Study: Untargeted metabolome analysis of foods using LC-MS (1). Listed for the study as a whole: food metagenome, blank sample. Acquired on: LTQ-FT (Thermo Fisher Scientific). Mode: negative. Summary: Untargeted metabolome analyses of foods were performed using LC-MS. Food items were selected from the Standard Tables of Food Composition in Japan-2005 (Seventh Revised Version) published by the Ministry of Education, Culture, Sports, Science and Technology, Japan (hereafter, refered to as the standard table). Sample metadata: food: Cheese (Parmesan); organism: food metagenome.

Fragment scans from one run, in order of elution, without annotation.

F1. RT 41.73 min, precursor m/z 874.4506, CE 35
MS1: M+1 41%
> Mz=626.3808 y=13
> Mz=786.4644 y=245
> Mz=812.4460 y=12
> Mz=830.4532 y=999
> Mz=856.5295 y=17

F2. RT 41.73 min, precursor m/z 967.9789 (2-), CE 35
> Mz=807.0842 y=118
> Mz=822.2760 y=491
> Mz=831.2510 y=427
> Mz=839.7546 y=200
> Mz=893.9520 y=108
> Mz=902.7437 y=103
> Mz=935.3364 y=163
> Mz=941.2932 y=119
> Mz=944.2853 y=617
> Mz=947.2939 y=199
> Mz=950.3235 y=999
> Mz=951.0943 y=110
> Mz=953.3018 y=537
> Mz=1263.6475 y=131

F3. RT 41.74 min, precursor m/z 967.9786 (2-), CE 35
> Mz=806.9626 y=118
> Mz=822.1342 y=484
> Mz=831.2206 y=344
> Mz=839.4330 y=188
> Mz=902.4753 y=118
> Mz=935.3161 y=156
> Mz=938.2529 y=127
> Mz=944.2167 y=581
> Mz=947.0259 y=193
> Mz=950.2761 y=999
> Mz=951.1265 y=102
> Mz=953.1600 y=625
> Mz=1263.7131 y=199
> Mz=1333.5609 y=107

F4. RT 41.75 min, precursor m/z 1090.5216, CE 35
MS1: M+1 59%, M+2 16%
> Mz=986.5608 y=54
> Mz=999.5344 y=199
> Mz=1000.4330 y=70
> Mz=1003.5791 y=128
> Mz=1004.6410 y=61
> Mz=1025.5037 y=51
> Mz=1029.5549 y=186
> Mz=1030.5264 y=72
> Mz=1043.4980 y=337
> Mz=1044.4775 y=139
> Mz=1047.4943 y=999
> Mz=1048.5729 y=346
> Mz=1073.4612 y=277
> Mz=1074.4905 y=94

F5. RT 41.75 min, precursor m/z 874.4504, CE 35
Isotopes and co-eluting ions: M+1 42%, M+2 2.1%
> Mz=626.4258 y=12
> Mz=786.4884 y=262
> Mz=812.5243 y=14
> Mz=830.4468 y=999
> Mz=856.4563 y=16

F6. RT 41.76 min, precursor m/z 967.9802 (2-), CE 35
> Mz=822.2198 y=706
> Mz=830.8148 y=235
> Mz=831.5029 y=179
> Mz=839.6971 y=198
> Mz=893.9972 y=135
> Mz=895.1961 y=172
> Mz=902.7815 y=153
> Mz=935.2449 y=196
> Mz=944.2789 y=705
> Mz=947.3271 y=170
> Mz=950.2933 y=999
> Mz=951.3240 y=153
> Mz=953.2811 y=616
> Mz=1263.6118 y=137

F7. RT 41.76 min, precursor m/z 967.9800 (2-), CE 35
> Mz=807.1451 y=143
> Mz=822.0786 y=475
> Mz=830.9258 y=247
> Mz=839.6246 y=194
> Mz=902.6747 y=161
> Mz=935.2354 y=170
> Mz=938.1506 y=108
> Mz=941.2755 y=126
> Mz=944.2006 y=541
> Mz=947.1451 y=227
> Mz=950.3520 y=999
> Mz=953.1685 y=403
> Mz=1263.6471 y=136
> Mz=1333.6190 y=116

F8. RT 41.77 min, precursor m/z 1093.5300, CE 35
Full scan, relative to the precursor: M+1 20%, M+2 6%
> Mz=1000.5216 y=193
> Mz=1001.5066 y=58
> Mz=1004.5304 y=146
> Mz=1005.5986 y=59
> Mz=1030.5293 y=199
> Mz=1031.5049 y=57
> Mz=1043.8955 y=53
> Mz=1044.5482 y=351
> Mz=1045.5107 y=106
> Mz=1047.9250 y=138
> Mz=1048.5498 y=999
> Mz=1049.5117 y=312
> Mz=1074.4573 y=272
> Mz=1075.4775 y=89

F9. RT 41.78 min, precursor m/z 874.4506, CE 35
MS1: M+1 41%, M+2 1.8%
> Mz=626.4589 y=11
> Mz=786.5242 y=256
> Mz=812.4825 y=14
> Mz=830.4520 y=999
> Mz=856.5360 y=13

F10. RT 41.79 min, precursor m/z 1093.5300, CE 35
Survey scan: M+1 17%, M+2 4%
> Mz=982.5554 y=54
> Mz=1000.5153 y=178
> Mz=1001.5208 y=54
> Mz=1004.5549 y=148
> Mz=1005.6580 y=42
> Mz=1026.5115 y=44
> Mz=1030.5625 y=194
> Mz=1031.6359 y=62
> Mz=1044.4396 y=409
> Mz=1045.4648 y=96
> Mz=1048.4685 y=999
> Mz=1049.5044 y=301
> Mz=1074.4260 y=272
> Mz=1075.5813 y=65

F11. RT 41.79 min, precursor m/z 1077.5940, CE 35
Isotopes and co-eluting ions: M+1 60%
> Mz=989.5789 y=156
> Mz=1015.6805 y=12
> Mz=1033.5588 y=999
> Mz=1059.5861 y=16

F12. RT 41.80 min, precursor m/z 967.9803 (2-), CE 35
> Mz=822.2055 y=631
> Mz=831.1744 y=398
> Mz=839.4272 y=198
> Mz=840.1236 y=147
> Mz=894.7053 y=129
> Mz=902.7994 y=150
> Mz=935.2949 y=132
> Mz=937.9379 y=125
> Mz=944.2952 y=637
> Mz=947.2833 y=160
> Mz=950.2967 y=999
> Mz=951.1876 y=159
> Mz=953.2545 y=524
> Mz=1932.8571 y=310

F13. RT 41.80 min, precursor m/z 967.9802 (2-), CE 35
> Mz=807.1303 y=173
> Mz=822.0645 y=503
> Mz=830.9191 y=414
> Mz=839.6035 y=200
> Mz=895.1956 y=120
> Mz=902.6763 y=125
> Mz=935.0623 y=160
> Mz=938.3021 y=114
> Mz=944.2350 y=745
> Mz=947.1289 y=235
> Mz=950.2571 y=999
> Mz=953.2202 y=578
> Mz=1263.6293 y=174
> Mz=1644.7396 y=132

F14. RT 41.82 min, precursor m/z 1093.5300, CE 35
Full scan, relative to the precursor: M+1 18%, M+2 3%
> Mz=982.4883 y=49
> Mz=1000.5533 y=180
> Mz=1001.5728 y=58
> Mz=1004.6418 y=108
> Mz=1005.6545 y=48
> Mz=1026.5155 y=55
> Mz=1030.5996 y=194
> Mz=1031.5645 y=53
> Mz=1044.4713 y=380
> Mz=1045.5220 y=101
> Mz=1048.4893 y=999
> Mz=1049.5918 y=272
> Mz=1074.5233 y=240
> Mz=1075.5684 y=75

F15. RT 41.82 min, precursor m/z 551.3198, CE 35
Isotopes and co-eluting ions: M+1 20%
> Mz=209.2313 y=13
> Mz=227.2209 y=26
> Mz=324.2892 y=211
> Mz=360.3688 y=15
> Mz=437.4057 y=57
> Mz=448.4221 y=15
> Mz=489.3907 y=30
> Mz=507.4686 y=14
> Mz=516.3137 y=10
> Mz=517.3568 y=250
> Mz=534.3492 y=999
> Mz=535.3411 y=32

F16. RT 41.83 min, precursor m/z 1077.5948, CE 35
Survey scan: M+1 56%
> Mz=989.7129 y=174
> Mz=1015.6854 y=10
> Mz=1033.5762 y=999

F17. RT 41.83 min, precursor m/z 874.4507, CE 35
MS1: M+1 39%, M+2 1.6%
> Mz=626.4011 y=13
> Mz=786.5062 y=216
> Mz=787.4724 y=128
> Mz=812.4464 y=14
> Mz=830.4953 y=999
> Mz=831.4458 y=528
> Mz=856.4572 y=13

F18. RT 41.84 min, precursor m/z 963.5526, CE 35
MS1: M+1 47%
> Mz=875.6126 y=113
> Mz=876.6937 y=57
> Mz=919.5899 y=999
> Mz=920.5430 y=443

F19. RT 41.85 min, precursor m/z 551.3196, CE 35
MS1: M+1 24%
> Mz=209.0295 y=20
> Mz=227.1838 y=24
> Mz=324.3438 y=210
> Mz=360.3165 y=22
> Mz=437.4553 y=48
> Mz=473.3282 y=13
> Mz=489.4091 y=27
> Mz=517.3532 y=282
> Mz=518.6190 y=14
> Mz=534.3380 y=999
> Mz=535.4324 y=51

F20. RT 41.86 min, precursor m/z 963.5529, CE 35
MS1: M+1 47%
> Mz=875.6047 y=115
> Mz=876.7261 y=60
> Mz=919.6086 y=999
> Mz=920.5214 y=449
> Mz=945.5244 y=11

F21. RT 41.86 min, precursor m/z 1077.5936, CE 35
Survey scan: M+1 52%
> Mz=989.6588 y=155
> Mz=1033.5702 y=999
> Mz=1059.6167 y=11

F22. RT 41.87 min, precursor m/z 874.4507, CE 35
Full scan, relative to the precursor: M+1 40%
> Mz=626.4091 y=14
> Mz=786.4970 y=219
> Mz=787.5803 y=119
> Mz=812.4839 y=11
> Mz=830.4422 y=999
> Mz=831.4660 y=453
> Mz=856.4509 y=18

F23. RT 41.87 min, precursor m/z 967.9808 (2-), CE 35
> Mz=822.2314 y=495
> Mz=831.1848 y=357
> Mz=839.7741 y=218
> Mz=894.9066 y=140
> Mz=902.7469 y=179
> Mz=935.3698 y=139
> Mz=944.3277 y=546
> Mz=945.1663 y=180
> Mz=947.2756 y=220
> Mz=950.3400 y=999
> Mz=951.0446 y=208
> Mz=953.3786 y=600
> Mz=954.1622 y=129
> Mz=959.1552 y=176

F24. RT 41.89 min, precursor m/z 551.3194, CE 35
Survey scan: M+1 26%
> Mz=209.1728 y=15
> Mz=227.2238 y=29
> Mz=324.3054 y=212
> Mz=360.3261 y=18
> Mz=437.3510 y=52
> Mz=489.3522 y=32
> Mz=507.5146 y=20
> Mz=517.3401 y=324
> Mz=518.3737 y=15
> Mz=533.1695 y=16
> Mz=534.4091 y=999
> Mz=535.3795 y=47

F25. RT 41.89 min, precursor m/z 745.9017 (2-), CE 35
> Mz=339.3692 y=135
> Mz=436.2252 y=98
> Mz=496.4759 y=109
> Mz=539.5921 y=999
> Mz=624.4193 y=723
> Mz=642.4883 y=180
> Mz=660.9659 y=190
> Mz=668.1479 y=208
> Mz=725.1636 y=500
> Mz=728.4504 y=166
> Mz=729.1841 y=97
> Mz=849.5017 y=638
> Mz=850.5276 y=224
> Mz=1079.6777 y=128

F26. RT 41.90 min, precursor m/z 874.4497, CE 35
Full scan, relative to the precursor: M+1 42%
> Mz=626.3931 y=11
> Mz=786.5331 y=219
> Mz=787.5042 y=146
> Mz=812.5437 y=12
> Mz=830.4701 y=999
> Mz=831.4662 y=582
> Mz=856.4484 y=10

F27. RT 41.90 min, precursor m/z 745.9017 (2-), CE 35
> Mz=531.1119 y=225
> Mz=539.6183 y=999
> Mz=624.4455 y=782
> Mz=625.5347 y=288
> Mz=642.5250 y=180
> Mz=660.8340 y=159
> Mz=661.6004 y=141
> Mz=667.9841 y=171
> Mz=668.6732 y=164
> Mz=725.3002 y=332
> Mz=729.2054 y=170
> Mz=737.3779 y=240
> Mz=849.5015 y=691
> Mz=850.5426 y=272

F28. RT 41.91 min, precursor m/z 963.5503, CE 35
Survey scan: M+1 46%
> Mz=875.8791 y=17
> Mz=876.6890 y=95
> Mz=877.6503 y=28
> Mz=920.5640 y=999
> Mz=921.5145 y=248

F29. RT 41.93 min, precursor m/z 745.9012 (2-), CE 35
> Mz=339.3737 y=186
> Mz=539.5214 y=999
> Mz=582.4554 y=138
> Mz=624.5095 y=882
> Mz=661.0516 y=271
> Mz=668.1188 y=343
> Mz=724.9685 y=365
> Mz=725.6606 y=127
> Mz=728.3815 y=185
> Mz=729.0278 y=132
> Mz=737.4349 y=145
> Mz=849.4756 y=925
> Mz=850.5912 y=241
> Mz=1079.5581 y=172

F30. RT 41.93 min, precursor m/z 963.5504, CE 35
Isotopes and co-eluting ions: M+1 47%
> Mz=875.8401 y=14
> Mz=876.6461 y=104
> Mz=877.6152 y=34
> Mz=920.5464 y=999
> Mz=921.5468 y=292
> Mz=946.6087 y=12

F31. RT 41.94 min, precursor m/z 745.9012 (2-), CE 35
> Mz=339.3085 y=158
> Mz=530.9495 y=126
> Mz=539.6116 y=999
> Mz=624.4079 y=668
> Mz=625.4943 y=160
> Mz=642.4161 y=178
> Mz=661.1900 y=175
> Mz=667.9683 y=163
> Mz=725.1140 y=346
> Mz=728.6565 y=287
> Mz=737.3826 y=199
> Mz=849.4832 y=701
> Mz=850.4875 y=282
> Mz=1079.5554 y=141

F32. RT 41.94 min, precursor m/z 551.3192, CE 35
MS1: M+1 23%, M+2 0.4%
> Mz=227.1546 y=36
> Mz=324.2683 y=230
> Mz=325.3537 y=49
> Mz=360.2966 y=18
> Mz=437.3528 y=65
> Mz=438.3781 y=15
> Mz=489.5097 y=27
> Mz=490.4137 y=16
> Mz=507.4621 y=13
> Mz=517.3695 y=311
> Mz=518.3879 y=99
> Mz=534.4042 y=999
> Mz=535.3946 y=315

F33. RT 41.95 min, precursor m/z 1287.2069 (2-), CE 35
> Mz=1007.6599 y=456
> Mz=1141.4163 y=706
> Mz=1150.2949 y=264
> Mz=1254.6116 y=333
> Mz=1257.0432 y=153
> Mz=1257.7865 y=151
> Mz=1263.4822 y=999
> Mz=1266.2067 y=297
> Mz=1266.8232 y=199
> Mz=1269.0822 y=215
> Mz=1269.8931 y=530
> Mz=1272.2454 y=305
> Mz=1272.8717 y=296
> Mz=1548.6770 y=183

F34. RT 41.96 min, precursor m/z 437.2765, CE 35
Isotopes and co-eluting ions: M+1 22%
> Mz=130.1006 y=11
> Mz=183.1256 y=102
> Mz=209.1382 y=110
> Mz=227.1018 y=999
> Mz=262.1730 y=13
> Mz=324.2835 y=45
> Mz=393.4341 y=14
> Mz=419.4286 y=12

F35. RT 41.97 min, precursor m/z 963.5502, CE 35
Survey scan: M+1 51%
> Mz=875.8127 y=15
> Mz=876.6896 y=104
> Mz=877.6555 y=44
> Mz=920.5279 y=999
> Mz=921.5460 y=345
> Mz=946.5417 y=10

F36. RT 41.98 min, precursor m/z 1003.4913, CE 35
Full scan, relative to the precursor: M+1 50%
> Mz=601.2891 y=18
> Mz=645.4092 y=12
> Mz=755.2856 y=25
> Mz=799.4919 y=24
> Mz=830.4794 y=12
> Mz=874.3289 y=11
> Mz=897.5526 y=117
> Mz=915.5785 y=219
> Mz=923.5077 y=17
> Mz=941.4675 y=380
> Mz=959.4355 y=999
> Mz=985.4268 y=306

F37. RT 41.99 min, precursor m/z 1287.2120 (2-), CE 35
> Mz=1007.7018 y=432
> Mz=1126.4824 y=171
> Mz=1141.3728 y=588
> Mz=1150.1080 y=284
> Mz=1158.8813 y=216
> Mz=1254.4547 y=239
> Mz=1257.5461 y=238
> Mz=1263.5227 y=999
> Mz=1266.4578 y=487
> Mz=1269.5400 y=659
> Mz=1270.3086 y=193
> Mz=1272.1990 y=376
> Mz=1272.8403 y=253
> Mz=1548.6427 y=203

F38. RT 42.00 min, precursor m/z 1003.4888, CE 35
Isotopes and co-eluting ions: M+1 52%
> Mz=711.3375 y=16
> Mz=737.4708 y=12
> Mz=755.4669 y=26
> Mz=799.4080 y=15
> Mz=874.4149 y=14
> Mz=897.4659 y=128
> Mz=915.5780 y=211
> Mz=923.5060 y=12
> Mz=941.5474 y=343
> Mz=959.4504 y=999
> Mz=967.4985 y=18
> Mz=985.4508 y=252

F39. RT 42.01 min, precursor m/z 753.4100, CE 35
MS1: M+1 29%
> Mz=241.2711 y=33
> Mz=266.2193 y=46
> Mz=340.2277 y=999
> Mz=358.2559 y=31
> Mz=394.2975 y=44
> Mz=411.2650 y=268
> Mz=511.4396 y=41
> Mz=578.4247 y=50
> Mz=583.5007 y=402
> Mz=622.3413 y=151
> Mz=691.5174 y=66
> Mz=718.5993 y=22
> Mz=735.4595 y=218
> Mz=736.5206 y=78

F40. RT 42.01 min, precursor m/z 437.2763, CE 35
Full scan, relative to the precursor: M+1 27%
> Mz=130.0849 y=13
> Mz=183.1898 y=94
> Mz=209.1219 y=128
> Mz=227.1309 y=999
> Mz=324.3502 y=40
> Mz=393.3909 y=17
> Mz=419.4885 y=23

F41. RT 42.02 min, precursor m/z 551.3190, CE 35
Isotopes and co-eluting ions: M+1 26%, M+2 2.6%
> Mz=209.1945 y=15
> Mz=227.1828 y=34
> Mz=324.2780 y=222
> Mz=360.3573 y=17
> Mz=437.4092 y=62
> Mz=438.4423 y=14
> Mz=489.4100 y=24
> Mz=490.4304 y=22
> Mz=507.5425 y=12
> Mz=517.3110 y=275
> Mz=518.4351 y=82
> Mz=534.3766 y=999
> Mz=535.4048 y=292

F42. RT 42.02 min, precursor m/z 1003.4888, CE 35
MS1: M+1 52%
> Mz=755.3709 y=18
> Mz=756.5612 y=18
> Mz=800.5734 y=22
> Mz=897.7195 y=54
> Mz=898.6553 y=80
> Mz=915.6625 y=82
> Mz=916.5487 y=155
> Mz=924.1249 y=17
> Mz=941.4993 y=138
> Mz=942.5704 y=382
> Mz=959.4692 y=395
> Mz=960.5193 y=999
> Mz=985.4756 y=126
> Mz=986.4764 y=286

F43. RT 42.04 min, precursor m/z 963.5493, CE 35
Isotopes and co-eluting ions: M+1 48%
> Mz=875.5309 y=128
> Mz=901.6609 y=11
> Mz=919.5578 y=999

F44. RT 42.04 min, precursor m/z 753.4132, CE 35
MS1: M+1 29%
> Mz=226.9780 y=32
> Mz=241.1972 y=53
> Mz=266.2147 y=65
> Mz=340.2719 y=999
> Mz=358.3474 y=37
> Mz=411.3061 y=244
> Mz=412.4304 y=46
> Mz=511.3594 y=32
> Mz=578.4964 y=50
> Mz=583.4370 y=431
> Mz=622.4124 y=182
> Mz=691.4647 y=46
> Mz=735.4469 y=293
> Mz=736.5700 y=92

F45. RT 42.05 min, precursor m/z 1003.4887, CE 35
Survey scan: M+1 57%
> Mz=737.3367 y=10
> Mz=755.3309 y=29
> Mz=799.2758 y=15
> Mz=897.5598 y=98
> Mz=915.4895 y=196
> Mz=941.5055 y=381
> Mz=959.4464 y=999
> Mz=984.9751 y=35
> Mz=985.6016 y=204

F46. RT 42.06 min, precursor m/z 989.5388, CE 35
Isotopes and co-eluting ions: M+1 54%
> Mz=482.4427 y=59
> Mz=510.4347 y=51
> Mz=527.4519 y=40
> Mz=578.5240 y=59
> Mz=596.5076 y=113
> Mz=621.4187 y=37
> Mz=638.4694 y=999
> Mz=751.6716 y=41
> Mz=815.5116 y=50
> Mz=833.5619 y=472
> Mz=929.4628 y=102
> Mz=947.6451 y=559
> Mz=971.5193 y=377
> Mz=972.6472 y=123

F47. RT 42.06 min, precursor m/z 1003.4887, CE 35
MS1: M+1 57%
> Mz=755.4169 y=46
> Mz=799.5471 y=30
> Mz=830.4458 y=17
> Mz=897.5155 y=82
> Mz=898.5365 y=54
> Mz=915.5323 y=187
> Mz=916.6385 y=100
> Mz=941.4813 y=362
> Mz=942.5070 y=170
> Mz=959.4857 y=999
> Mz=960.4971 y=561
> Mz=967.5659 y=16
> Mz=985.4546 y=303
> Mz=986.5071 y=174

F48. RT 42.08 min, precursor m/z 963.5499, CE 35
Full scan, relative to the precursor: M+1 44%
> Mz=875.6220 y=131
> Mz=919.5409 y=999

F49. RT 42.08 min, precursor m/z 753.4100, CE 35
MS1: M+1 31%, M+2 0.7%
> Mz=241.1954 y=57
> Mz=266.2023 y=52
> Mz=340.2686 y=999
> Mz=358.2922 y=32
> Mz=394.1738 y=79
> Mz=411.2849 y=220
> Mz=412.4047 y=31
> Mz=511.3386 y=33
> Mz=578.3764 y=56
> Mz=583.4684 y=343
> Mz=622.4019 y=160
> Mz=691.4415 y=58
> Mz=735.4969 y=287
> Mz=736.5796 y=66

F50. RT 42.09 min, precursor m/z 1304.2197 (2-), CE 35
> Mz=1096.4504 y=643
> Mz=1122.3519 y=186
> Mz=1131.0963 y=247
> Mz=1131.7505 y=295
> Mz=1256.8440 y=177
> Mz=1271.5654 y=258
> Mz=1272.2211 y=171
> Mz=1273.4912 y=380
> Mz=1274.6941 y=288
> Mz=1280.6172 y=999
> Mz=1281.5825 y=191
> Mz=1283.4490 y=425
> Mz=1286.8630 y=819
> Mz=1289.4379 y=759

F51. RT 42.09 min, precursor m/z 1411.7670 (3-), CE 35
> Mz=1050.4691 y=517
> Mz=1051.3123 y=203
> Mz=1058.3456 y=186
> Mz=1059.3453 y=977
> Mz=1114.4069 y=201
> Mz=1123.3217 y=999
> Mz=1239.4126 y=249
> Mz=1283.8142 y=192
> Mz=1320.6034 y=355
> Mz=1327.6635 y=179
> Mz=1351.0940 y=506
> Mz=1398.1968 y=226
> Mz=1970.9871 y=768
> Mz=1972.0819 y=607

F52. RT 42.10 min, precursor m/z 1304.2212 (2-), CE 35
> Mz=1096.5083 y=654
> Mz=1131.2449 y=221
> Mz=1131.9768 y=384
> Mz=1271.9696 y=440
> Mz=1273.0051 y=162
> Mz=1273.8364 y=272
> Mz=1274.6238 y=213
> Mz=1275.4028 y=171
> Mz=1280.6547 y=991
> Mz=1281.4198 y=344
> Mz=1283.8674 y=279
> Mz=1287.2347 y=999
> Mz=1289.6019 y=679
> Mz=1290.2961 y=178

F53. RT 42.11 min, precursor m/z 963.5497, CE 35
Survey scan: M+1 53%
> Mz=875.6748 y=137
> Mz=919.5160 y=999

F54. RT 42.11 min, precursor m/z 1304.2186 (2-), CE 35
> Mz=1096.4904 y=717
> Mz=1122.4312 y=171
> Mz=1131.4299 y=454
> Mz=1271.5120 y=206
> Mz=1272.3654 y=177
> Mz=1273.6167 y=358
> Mz=1274.5991 y=265
> Mz=1280.5529 y=999
> Mz=1283.1719 y=222
> Mz=1283.8406 y=185
> Mz=1286.5908 y=416
> Mz=1287.2279 y=381
> Mz=1289.4717 y=614
> Mz=1925.9257 y=262

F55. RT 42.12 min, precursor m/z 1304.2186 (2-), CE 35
> Mz=1096.5435 y=718
> Mz=1097.2212 y=188
> Mz=1122.8774 y=171
> Mz=1131.5925 y=519
> Mz=1271.6672 y=257
> Mz=1272.3542 y=352
> Mz=1273.6154 y=267
> Mz=1274.6147 y=287
> Mz=1280.5897 y=999
> Mz=1281.3894 y=546
> Mz=1283.4895 y=499
> Mz=1286.7854 y=495
> Mz=1287.4436 y=798
> Mz=1289.6279 y=666

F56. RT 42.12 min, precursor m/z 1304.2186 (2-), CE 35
> Mz=1096.1696 y=405
> Mz=1122.3481 y=234
> Mz=1131.1769 y=340
> Mz=1246.7518 y=138
> Mz=1256.8470 y=144
> Mz=1271.4998 y=405
> Mz=1273.3955 y=285
> Mz=1274.5265 y=160
> Mz=1277.8318 y=110
> Mz=1280.3199 y=999
> Mz=1281.8291 y=88
> Mz=1283.2200 y=327
> Mz=1286.6268 y=736
> Mz=1289.2194 y=589

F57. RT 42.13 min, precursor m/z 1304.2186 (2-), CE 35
> Mz=1096.6445 y=423
> Mz=1097.3231 y=219
> Mz=1122.9032 y=158
> Mz=1131.8307 y=465
> Mz=1197.9658 y=161
> Mz=1272.4828 y=336
> Mz=1274.4202 y=311
> Mz=1275.4805 y=169
> Mz=1281.0406 y=999
> Mz=1281.9377 y=163
> Mz=1283.7653 y=216
> Mz=1284.4688 y=198
> Mz=1287.3792 y=928
> Mz=1289.9537 y=702

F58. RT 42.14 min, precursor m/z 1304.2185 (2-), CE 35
> Mz=1096.4324 y=669
> Mz=1131.3982 y=697
> Mz=1256.7391 y=127
> Mz=1263.0212 y=183
> Mz=1271.6160 y=387
> Mz=1272.3921 y=157
> Mz=1273.5498 y=328
> Mz=1274.6982 y=286
> Mz=1278.4438 y=140
> Mz=1280.1899 y=468
> Mz=1280.8164 y=876
> Mz=1283.4509 y=482
> Mz=1286.9102 y=999
> Mz=1289.5057 y=748

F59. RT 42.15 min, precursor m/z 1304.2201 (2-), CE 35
> Mz=1096.1370 y=185
> Mz=1096.8159 y=616
> Mz=1131.9062 y=475
> Mz=1271.6180 y=163
> Mz=1272.4153 y=328
> Mz=1273.7397 y=271
> Mz=1274.6136 y=257
> Mz=1278.4916 y=192
> Mz=1280.6335 y=921
> Mz=1281.3092 y=469
> Mz=1283.7412 y=300
> Mz=1287.2931 y=999
> Mz=1289.6449 y=716
> Mz=1290.3853 y=173

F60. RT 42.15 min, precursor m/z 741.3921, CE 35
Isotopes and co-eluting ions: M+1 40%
> Mz=237.1275 y=135
> Mz=240.0890 y=83
> Mz=242.2293 y=344
> Mz=281.1403 y=999
> Mz=353.4076 y=251
> Mz=370.2249 y=293
> Mz=387.2772 y=309
> Mz=483.4676 y=405
> Mz=498.3751 y=110
> Mz=524.2924 y=103
> Mz=612.5109 y=245
> Mz=669.5295 y=82
> Mz=697.5116 y=114
> Mz=723.3752 y=177

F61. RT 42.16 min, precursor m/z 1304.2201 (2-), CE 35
> Mz=1096.2078 y=612
> Mz=1131.1469 y=464
> Mz=1246.7750 y=128
> Mz=1256.8271 y=170
> Mz=1271.5387 y=398
> Mz=1273.4309 y=245
> Mz=1274.4695 y=264
> Mz=1277.8776 y=121
> Mz=1280.3240 y=999
> Mz=1281.7679 y=140
> Mz=1283.2354 y=345
> Mz=1286.1534 y=125
> Mz=1286.9126 y=638
> Mz=1289.2709 y=505

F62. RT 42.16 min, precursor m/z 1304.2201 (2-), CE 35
> Mz=1096.8679 y=760
> Mz=1123.3254 y=119
> Mz=1131.8669 y=535
> Mz=1272.0310 y=290
> Mz=1272.7513 y=196
> Mz=1273.7114 y=274
> Mz=1274.5906 y=315
> Mz=1275.4666 y=213
> Mz=1280.9194 y=999
> Mz=1281.7781 y=270
> Mz=1283.9744 y=426
> Mz=1287.1375 y=678
> Mz=1287.8824 y=425
> Mz=1289.9404 y=795

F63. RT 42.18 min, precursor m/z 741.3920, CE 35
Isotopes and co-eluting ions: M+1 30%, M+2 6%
> Mz=237.1933 y=113
> Mz=242.1487 y=413
> Mz=274.1572 y=94
> Mz=281.2045 y=999
> Mz=353.2820 y=186
> Mz=370.3207 y=306
> Mz=387.2870 y=288
> Mz=483.4908 y=340
> Mz=498.4297 y=133
> Mz=524.4006 y=122
> Mz=612.3889 y=215
> Mz=669.4766 y=94
> Mz=697.5775 y=113
> Mz=723.4697 y=215

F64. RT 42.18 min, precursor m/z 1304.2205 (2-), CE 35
> Mz=1096.1625 y=795
> Mz=1122.2837 y=187
> Mz=1131.1531 y=489
> Mz=1246.7501 y=125
> Mz=1256.7842 y=196
> Mz=1271.5303 y=407
> Mz=1273.4056 y=414
> Mz=1274.4291 y=295
> Mz=1277.8589 y=178
> Mz=1280.2881 y=999
> Mz=1281.9225 y=140
> Mz=1283.2247 y=410
> Mz=1286.6443 y=666
> Mz=1289.1738 y=592

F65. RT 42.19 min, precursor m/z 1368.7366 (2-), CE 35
> Mz=1170.7665 y=442
> Mz=1171.8751 y=111
> Mz=1198.9634 y=95
> Mz=1222.9128 y=567
> Mz=1231.9069 y=275
> Mz=1240.1876 y=168
> Mz=1336.0310 y=277
> Mz=1338.9600 y=243
> Mz=1344.9706 y=999
> Mz=1347.9739 y=555
> Mz=1350.7100 y=214
> Mz=1351.3478 y=444
> Mz=1353.9794 y=540
> Mz=1548.7340 y=214

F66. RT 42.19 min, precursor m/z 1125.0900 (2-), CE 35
> Mz=711.5015 y=135
> Mz=946.8517 y=228
> Mz=986.4166 y=178
> Mz=987.1555 y=109
> Mz=995.3004 y=999
> Mz=1104.5166 y=335
> Mz=1107.5444 y=423
> Mz=1108.3877 y=360
> Mz=1271.6648 y=121
> Mz=1520.7577 y=166
> Mz=1521.7374 y=95
> Mz=1974.0115 y=90
> Mz=1990.9806 y=232
> Mz=1992.0646 y=158

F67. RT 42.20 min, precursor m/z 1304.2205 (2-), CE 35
> Mz=1096.6135 y=376
> Mz=1097.3330 y=203
> Mz=1131.9785 y=405
> Mz=1272.0629 y=343
> Mz=1272.8870 y=175
> Mz=1273.9631 y=274
> Mz=1274.8870 y=264
> Mz=1278.6451 y=175
> Mz=1280.9666 y=999
> Mz=1281.8556 y=223
> Mz=1284.0007 y=362
> Mz=1287.3646 y=914
> Mz=1289.7336 y=384
> Mz=1290.3757 y=306

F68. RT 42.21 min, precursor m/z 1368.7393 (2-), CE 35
> Mz=1170.7372 y=318
> Mz=1171.8328 y=105
> Mz=1207.8379 y=117
> Mz=1214.0032 y=127
> Mz=1222.9332 y=448
> Mz=1231.8386 y=203
> Mz=1336.1409 y=251
> Mz=1339.0509 y=207
> Mz=1345.0486 y=810
> Mz=1347.9731 y=394
> Mz=1351.0098 y=352
> Mz=1353.9563 y=484
> Mz=1548.6769 y=176
> Mz=1994.7045 y=999

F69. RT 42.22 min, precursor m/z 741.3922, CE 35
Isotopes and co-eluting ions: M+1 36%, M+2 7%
> Mz=237.1568 y=132
> Mz=242.1654 y=532
> Mz=274.1295 y=129
> Mz=281.2332 y=999
> Mz=353.2946 y=169
> Mz=370.2677 y=355
> Mz=387.2794 y=281
> Mz=483.4147 y=405
> Mz=498.4333 y=123
> Mz=524.3512 y=113
> Mz=612.4316 y=201
> Mz=626.4955 y=214
> Mz=697.5087 y=137
> Mz=723.4667 y=200

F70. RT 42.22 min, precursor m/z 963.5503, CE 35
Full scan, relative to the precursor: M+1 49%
> Mz=875.5799 y=105
> Mz=876.6555 y=60
> Mz=919.6066 y=999
> Mz=920.5572 y=498
> Mz=945.5220 y=11

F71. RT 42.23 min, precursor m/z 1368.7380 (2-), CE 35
> Mz=1170.7336 y=528
> Mz=1171.7124 y=314
> Mz=1223.0486 y=648
> Mz=1231.6794 y=237
> Mz=1232.4329 y=300
> Mz=1336.1064 y=292
> Mz=1338.9614 y=241
> Mz=1345.1003 y=999
> Mz=1345.8031 y=520
> Mz=1348.0834 y=579
> Mz=1351.1306 y=620
> Mz=1351.9779 y=441
> Mz=1354.1274 y=761
> Mz=1354.9050 y=242

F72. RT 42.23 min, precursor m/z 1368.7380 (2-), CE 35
> Mz=1170.7767 y=519
> Mz=1198.7314 y=154
> Mz=1207.6426 y=202
> Mz=1222.6522 y=582
> Mz=1231.5754 y=290
> Mz=1240.1996 y=155
> Mz=1329.7646 y=147
> Mz=1335.8887 y=270
> Mz=1338.7054 y=228
> Mz=1344.7561 y=999
> Mz=1347.8398 y=390
> Mz=1350.9423 y=662
> Mz=1353.7212 y=515
> Mz=1548.6206 y=274

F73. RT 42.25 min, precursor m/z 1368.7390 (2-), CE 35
> Mz=1170.7798 y=677
> Mz=1207.9570 y=291
> Mz=1222.8745 y=999
> Mz=1231.4943 y=325
> Mz=1336.0443 y=440
> Mz=1339.3398 y=213
> Mz=1344.6726 y=720
> Mz=1345.4253 y=731
> Mz=1347.6880 y=491
> Mz=1348.3611 y=453
> Mz=1350.7524 y=414
> Mz=1351.4287 y=767
> Mz=1353.9746 y=921
> Mz=1548.6549 y=294

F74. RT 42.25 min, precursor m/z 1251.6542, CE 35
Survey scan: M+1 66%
> Mz=517.4296 y=36
> Mz=761.4963 y=58
> Mz=772.4861 y=19
> Mz=868.5562 y=39
> Mz=869.6224 y=45
> Mz=876.5265 y=22
> Mz=886.5111 y=131
> Mz=999.6448 y=37
> Mz=1030.6221 y=31
> Mz=1075.5427 y=27
> Mz=1118.4829 y=32
> Mz=1119.5784 y=90
> Mz=1136.6133 y=999
> Mz=1233.5195 y=280

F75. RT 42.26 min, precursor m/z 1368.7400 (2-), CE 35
> Mz=1170.6929 y=539
> Mz=1171.6802 y=439
> Mz=1208.0908 y=234
> Mz=1223.0341 y=642
> Mz=1223.6749 y=237
> Mz=1231.9185 y=408
> Mz=1339.3235 y=219
> Mz=1344.8385 y=340
> Mz=1345.4673 y=999
> Mz=1348.1241 y=571
> Mz=1351.0254 y=493
> Mz=1351.8354 y=508
> Mz=1354.0127 y=602
> Mz=1354.6956 y=329

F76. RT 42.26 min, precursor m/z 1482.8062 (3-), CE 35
> Mz=1148.2209 y=312
> Mz=1156.9648 y=822
> Mz=1157.7423 y=286
> Mz=1165.9124 y=999
> Mz=1220.9265 y=496
> Mz=1229.6901 y=835
> Mz=1230.3755 y=884
> Mz=1238.9094 y=265
> Mz=1457.1078 y=271
> Mz=1457.9537 y=501
> Mz=1463.2131 y=359
> Mz=1465.4865 y=282
> Mz=1971.0389 y=799
> Mz=1972.0070 y=729

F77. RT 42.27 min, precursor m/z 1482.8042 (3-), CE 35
> Mz=1156.7129 y=229
> Mz=1157.4313 y=428
> Mz=1165.7297 y=372
> Mz=1166.5365 y=480
> Mz=1221.3759 y=453
> Mz=1229.9333 y=999
> Mz=1230.7140 y=270
> Mz=1445.0978 y=249
> Mz=1457.6237 y=546
> Mz=1463.3879 y=348
> Mz=1970.9127 y=524
> Mz=1971.9569 y=589
> Mz=1972.9841 y=211
> Mz=1981.3387 y=189

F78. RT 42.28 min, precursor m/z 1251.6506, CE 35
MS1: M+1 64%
> Mz=517.4998 y=40
> Mz=761.5193 y=58
> Mz=772.3185 y=16
> Mz=868.5413 y=34
> Mz=869.5048 y=52
> Mz=876.5394 y=28
> Mz=886.5702 y=172
> Mz=999.5695 y=47
> Mz=1030.6591 y=34
> Mz=1075.5640 y=27
> Mz=1118.5155 y=35
> Mz=1119.5371 y=86
> Mz=1136.6074 y=999
> Mz=1233.4915 y=329

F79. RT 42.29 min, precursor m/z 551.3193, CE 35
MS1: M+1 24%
> Mz=209.1817 y=15
> Mz=227.1797 y=27
> Mz=324.2549 y=194
> Mz=360.3379 y=16
> Mz=437.4662 y=51
> Mz=448.4977 y=13
> Mz=473.4019 y=15
> Mz=489.4337 y=24
> Mz=507.4429 y=17
> Mz=516.7237 y=24
> Mz=517.3772 y=255
> Mz=534.3643 y=999
> Mz=535.4740 y=27

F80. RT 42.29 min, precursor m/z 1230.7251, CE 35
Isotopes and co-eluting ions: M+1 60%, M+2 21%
> Mz=481.3965 y=20
> Mz=751.5192 y=51
> Mz=768.6258 y=27
> Mz=837.6072 y=63
> Mz=862.7264 y=59
> Mz=879.5856 y=999
> Mz=975.7816 y=19
> Mz=992.7297 y=30
> Mz=1168.6691 y=13
> Mz=1170.8108 y=18
> Mz=1188.7659 y=126
> Mz=1195.5549 y=20
> Mz=1212.6066 y=243
> Mz=1213.7605 y=79

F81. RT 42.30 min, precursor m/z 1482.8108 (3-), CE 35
> Mz=1148.2236 y=168
> Mz=1156.9026 y=467
> Mz=1165.6431 y=361
> Mz=1166.2673 y=250
> Mz=1220.9250 y=481
> Mz=1229.8965 y=999
> Mz=1439.0677 y=194
> Mz=1444.8729 y=248
> Mz=1457.2528 y=289
> Mz=1457.9838 y=230
> Mz=1463.2321 y=348
> Mz=1465.6605 y=207
> Mz=1970.9822 y=544
> Mz=1972.0109 y=373

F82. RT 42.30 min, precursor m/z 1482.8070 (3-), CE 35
> Mz=1157.1848 y=419
> Mz=1157.8955 y=196
> Mz=1165.9595 y=382
> Mz=1166.7917 y=186
> Mz=1221.0233 y=342
> Mz=1229.8904 y=999
> Mz=1230.7456 y=215
> Mz=1445.1416 y=257
> Mz=1448.8107 y=253
> Mz=1457.7054 y=549
> Mz=1463.5001 y=331
> Mz=1971.0533 y=422
> Mz=1972.0358 y=612
> Mz=1972.9738 y=197

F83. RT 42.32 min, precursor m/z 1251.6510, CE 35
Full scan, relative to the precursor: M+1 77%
> Mz=517.2983 y=29
> Mz=761.4722 y=52
> Mz=772.4722 y=16
> Mz=868.4631 y=31
> Mz=869.5867 y=59
> Mz=876.5447 y=18
> Mz=886.5371 y=141
> Mz=999.6608 y=31
> Mz=1030.7089 y=27
> Mz=1075.7180 y=30
> Mz=1118.5369 y=30
> Mz=1119.6614 y=83
> Mz=1136.5979 y=999
> Mz=1233.5242 y=286

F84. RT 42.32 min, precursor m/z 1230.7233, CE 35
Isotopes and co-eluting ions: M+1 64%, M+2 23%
> Mz=481.4558 y=16
> Mz=640.5996 y=16
> Mz=751.5377 y=54
> Mz=768.6738 y=25
> Mz=837.6819 y=65
> Mz=862.7361 y=49
> Mz=879.5538 y=999
> Mz=992.7966 y=28
> Mz=1040.6023 y=13
> Mz=1170.6462 y=24
> Mz=1188.7690 y=119
> Mz=1195.5963 y=19
> Mz=1212.6261 y=249
> Mz=1213.7446 y=70

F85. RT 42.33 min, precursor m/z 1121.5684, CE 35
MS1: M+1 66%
> Mz=551.4562 y=58
> Mz=586.2992 y=999
> Mz=649.5747 y=90
> Mz=730.3640 y=680
> Mz=747.5200 y=240
> Mz=748.4684 y=235
> Mz=749.4933 y=215
> Mz=877.5293 y=997
> Mz=962.6338 y=283
> Mz=974.5437 y=99
> Mz=1006.5063 y=128
> Mz=1059.6802 y=83
> Mz=1077.5667 y=99
> Mz=1103.5159 y=987

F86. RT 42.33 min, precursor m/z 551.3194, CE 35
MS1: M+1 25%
> Mz=209.1843 y=13
> Mz=227.1035 y=35
> Mz=324.2708 y=191
> Mz=360.4136 y=17
> Mz=437.4404 y=57
> Mz=489.4111 y=30
> Mz=507.5286 y=21
> Mz=516.4633 y=11
> Mz=517.3592 y=278
> Mz=534.3449 y=999
> Mz=535.4308 y=36

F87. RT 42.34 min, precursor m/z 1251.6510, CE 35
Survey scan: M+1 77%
> Mz=517.3466 y=43
> Mz=761.4251 y=70
> Mz=868.5419 y=38
> Mz=869.5297 y=54
> Mz=886.5087 y=169
> Mz=887.5836 y=53
> Mz=999.6725 y=51
> Mz=1075.5854 y=31
> Mz=1119.5997 y=110
> Mz=1120.4995 y=46
> Mz=1136.6305 y=999
> Mz=1137.5553 y=499
> Mz=1233.5560 y=299
> Mz=1234.5370 y=172

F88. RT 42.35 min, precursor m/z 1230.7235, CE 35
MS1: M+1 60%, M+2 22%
> Mz=481.4528 y=23
> Mz=751.6794 y=60
> Mz=768.7012 y=24
> Mz=837.5886 y=67
> Mz=862.7323 y=47
> Mz=879.6394 y=999
> Mz=975.7540 y=16
> Mz=992.7543 y=29
> Mz=1040.7040 y=20
> Mz=1170.7893 y=15
> Mz=1188.7198 y=137
> Mz=1195.5717 y=18
> Mz=1212.6550 y=249
> Mz=1213.7711 y=63

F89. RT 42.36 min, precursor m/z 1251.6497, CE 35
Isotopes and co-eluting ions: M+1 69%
> Mz=517.3566 y=53
> Mz=761.4511 y=66
> Mz=762.5571 y=38
> Mz=869.6302 y=61
> Mz=886.5199 y=137
> Mz=887.4459 y=70
> Mz=999.5590 y=35
> Mz=1118.5801 y=64
> Mz=1119.4878 y=104
> Mz=1120.6273 y=54
> Mz=1136.6121 y=999
> Mz=1137.5902 y=550
> Mz=1233.5323 y=312
> Mz=1234.5574 y=187

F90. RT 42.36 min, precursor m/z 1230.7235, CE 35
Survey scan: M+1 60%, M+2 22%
> Mz=751.5306 y=61
> Mz=752.6432 y=24
> Mz=768.6846 y=25
> Mz=837.5992 y=60
> Mz=838.5521 y=26
> Mz=862.6262 y=42
> Mz=879.6061 y=999
> Mz=880.5981 y=361
> Mz=992.7627 y=21
> Mz=1188.6793 y=132
> Mz=1189.7917 y=73
> Mz=1212.7146 y=227
> Mz=1213.6938 y=193
> Mz=1214.7731 y=35

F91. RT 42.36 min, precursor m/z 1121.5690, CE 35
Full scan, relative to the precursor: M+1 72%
> Mz=486.4173 y=107
> Mz=551.4781 y=74
> Mz=586.4904 y=917
> Mz=649.5137 y=111
> Mz=730.4968 y=529
> Mz=747.4244 y=147
> Mz=748.5344 y=139
> Mz=749.4219 y=170
> Mz=877.6021 y=728
> Mz=918.4327 y=77
> Mz=962.6494 y=244
> Mz=1006.4136 y=105
> Mz=1077.7515 y=106
> Mz=1103.6187 y=999
